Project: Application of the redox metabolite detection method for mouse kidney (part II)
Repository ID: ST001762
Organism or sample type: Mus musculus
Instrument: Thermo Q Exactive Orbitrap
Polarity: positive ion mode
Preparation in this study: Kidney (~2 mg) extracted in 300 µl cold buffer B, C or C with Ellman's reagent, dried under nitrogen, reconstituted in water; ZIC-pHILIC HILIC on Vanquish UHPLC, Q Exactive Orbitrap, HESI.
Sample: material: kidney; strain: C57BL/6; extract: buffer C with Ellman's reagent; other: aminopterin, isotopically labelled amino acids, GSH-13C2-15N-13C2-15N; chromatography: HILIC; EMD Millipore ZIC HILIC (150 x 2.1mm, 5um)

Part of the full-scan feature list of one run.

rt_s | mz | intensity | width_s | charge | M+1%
370 | 280.150 | 2.3e5 | 23 | - | -
370 | 807.571 | 2.3e5 | 10 | - | -
370 | 206.066 | 1.8e5 | 46 | - | -
370 | 275.069 | 1.8e5 | 12 | - | -
370 | 313.052 | 1.6e5 | 29 | - | -
370 | 164.092 | 1.5e5 | 34 | - | -
371 | 391.026 | 2.5e5 | 12 | - | -
371 | 151.058 | 2.1e5 | 12 | - | -
371 | 497.133 | 1.8e5 | 16 | - | -
371 | 210.196 | 1.5e5 | 22 | - | -
371 | 180.110 | 1.5e5 | 12 | - | -
371 | 341.135 | 1.5e5 | 12 | - | -
373 | 421.335 | 2.3e5 | 101 | - | -
373 | 132.081 | 1.6e5 | 9 | - | -
373 | 233.915 | 1.2e5 | 27 | - | -
373 | 249.061 | 1.0e5 | 13 | - | -
374 | 104.053 | 7.3e5 | 15 | - | -
374 | 218.139 | 5.0e5 | 24 | - | -
374 | 173.056 | 5.0e5 | 35 | - | -
374 | 171.076 | 2.9e5 | 13 | - | -
374 | 227.079 | 2.7e5 | 12 | - | -
374 | 182.104 | 2.3e5 | 22 | - | -
374 | 146.060 | 1.9e5 | 15 | - | -
374 | 519.115 | 1.9e5 | 7 | - | -
374 | 184.181 | 1.6e5 | 70 | - | -
374 | 337.031 | 1.6e5 | 31 | - | -
374 | 103.956 | 1.5e5 | 60 | - | -
374 | 479.149 | 1.5e5 | 9 | - | -
374 | 159.092 | 1.5e5 | 12 | - | -
374 | 388.179 | 1.3e5 | 15 | - | -
374 | 160.120 | 1.2e5 | 13 | - | -
374 | 214.180 | 1.1e5 | 95 | - | -
374 | 253.129 | 9.3e4 | 6 | - | -
376 | 234.145 | 6.4e5 | 15 | - | -
376 | 249.185 | 3.4e5 | 233 | - | -
376 | 227.043 | 2.0e5 | 10 | - | -
376 | 765.227 | 1.8e5 | 9 | - | -
376 | 407.269 | 1.6e5 | 59 | - | -
376 | 306.118 | 1.6e5 | 16 | - | -
376 | 267.097 | 1.5e5 | 15 | - | -
376 | 374.063 | 1.3e5 | 13 | - | -
376 | 820.266 | 1.1e5 | 13 | - | -
376 | 206.094 | 8.4e4 | 7 | - | -
376 | 73.065 | 8.0e4 | 21 | - | -
377 | 283.129 | 2.5e5 | 28 | - | -
377 | 225.087 | 1.7e5 | 15 | - | -
377 | 90.055 | 1.4e5 | 13 | - | -
377 | 360.178 | 8.8e4 | 13 | - | -
377 | 250.092 | 8.1e4 | 37 | - | -
377 | 145.986 | 8.0e4 | 64 | - | -
377 | 213.160 | 7.9e4 | 92 | - | -
379 | 286.139 | 2.6e5 | 19 | - | -
379 | 867.191 | 2.4e5 | 15 | - | -
379 | 342.118 | 2.4e5 | 13 | - | -
379 | 210.061 | 1.8e5 | 46 | - | -
379 | 353.120 | 1.7e5 | 51 | - | -
379 | 325.143 | 1.3e5 | 98 | - | -
379 | 208.191 | 8.7e4 | 88 | - | -
379 | 389.058 | 7.2e4 | 9 | - | -
379 | 314.160 | 5.6e4 | 6 | - | -
380 | 387.176 | 7.8e5 | 18 | - | -
380 | 203.103 | 7.4e5 | 19 | - | -
380 | 161.092 | 3.3e5 | 22 | - | -
380 | 243.053 | 1.8e5 | 16 | - | -
380 | 364.100 | 1.5e5 | 10 | - | -
380 | 545.461 | 1.4e5 | 34 | - | -
380 | 360.202 | 1.1e5 | 16 | - | -
380 | 297.058 | 9.9e4 | 63 | - | -
380 | 101.017 | 9.2e4 | 71 | - | -
380 | 415.043 | 8.9e4 | 27 | - | -
380 | 117.139 | 6.3e4 | 71 | - | -
380 | 259.111 | 6.1e4 | 10 | - | -
382 | 176.128 | 3.2e5 | 18 | - | -
382 | 129.066 | 2.3e5 | 25 | - | -
382 | 420.198 | 1.9e5 | 21 | - | -
382 | 236.998 | 1.8e5 | 43 | - | -
382 | 334.124 | 1.2e5 | 19 | - | -
382 | 145.170 | 8.4e4 | 61 | - | -
382 | 251.070 | 8.2e4 | 13 | - | -
382 | 808.581 | 8.0e4 | 39 | - | -
382 | 272.125 | 7.4e4 | 13 | - | -
382 | 142.123 | 6.9e4 | 15 | - | -
382 | 152.071 | 6.5e4 | 13 | - | -
382 | 243.965 | 6.0e4 | 13 | - | -
383 | 256.093 | 1.9e5 | 18 | - | -
383 | 318.191 | 1.3e5 | 19 | - | -
383 | 248.007 | 1.2e5 | 83 | - | -
383 | 159.149 | 1.0e5 | 49 | - | -
383 | 160.060 | 7.5e4 | 58 | - | -
383 | 236.113 | 7.4e4 | 92 | - | -
385 | 102.055 | 6.7e5 | 33 | - | -
385 | 157.134 | 7.7e4 | 28 | - | -
385 | 538.005 | 6.4e4 | 12 | - | -
386 | 339.059 | 7.3e5 | 16 | 1 | 14
386 | 316.176 | 4.5e5 | 15 | 1 | 18
386 | 361.016 | 3.5e5 | 15 | - | -
386 | 436.342 | 1.5e5 | 77 | - | -
386 | 361.041 | 1.4e5 | 16 | - | -
386 | 251.139 | 1.0e5 | 15 | - | -
386 | 406.074 | 8.6e4 | 13 | - | -
